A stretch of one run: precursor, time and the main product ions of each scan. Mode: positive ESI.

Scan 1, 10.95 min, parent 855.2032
855.2062, Intensität 100.0
355.0701, Intensität 19.2
357.0708, Intensität 13.5
356.0682, Intensität 9.0
431.0903, Intensität 7.1
225.0432, Intensität 7.0
190.9045, Intensität 6.9
299.0630, Intensität 6.4
360.0299, Intensität 6.1
359.0309, Intensität 5.3
373.0974, Intensität 5.1
361.0240, Intensität 4.2
223.0641, Intensität 4.1
358.0719, Intensität 4.1
300.0646, Intensität 3.8
284.8114, Intensität 3.5
301.0517, Intensität 3.5
430.0866, Intensität 3.4

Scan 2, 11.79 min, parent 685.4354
685.4350, Intensität 100.0
671.1003, Intensität 0.6

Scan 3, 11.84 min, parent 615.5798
615.5801, Intensität 100.0
90.9732, Intensität 1.7

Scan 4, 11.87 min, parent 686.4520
686.4493, Intensität 100.0
671.1183, Intensität 9.6
670.7788, Intensität 7.5
216.9184, Intensität 4.6

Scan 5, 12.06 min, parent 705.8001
705.8009, Intensität 100.0
690.4608, Intensität 8.1
690.1259, Intensität 7.1
690.8035, Intensität 7.0

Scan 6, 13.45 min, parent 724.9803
701.9601, Intensität 100.0
703.9586, Intensität 47.0
702.9616, Intensität 13.5
711.9573, Intensität 13.4
681.9557, Intensität 10.3
602.0208, Intensität 8.9
704.9529, Intensität 6.6
582.0168, Intensität 5.0
724.9797, Intensität 4.9
683.9495, Intensität 4.4
682.9764, Intensität 4.0
637.9518, Intensität 3.7
713.9446, Intensität 3.6

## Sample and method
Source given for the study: food metagenome
Acquired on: maXis
Run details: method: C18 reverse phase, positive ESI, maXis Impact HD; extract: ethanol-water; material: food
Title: GFOP - Food - Plate1-26;28
MassIVE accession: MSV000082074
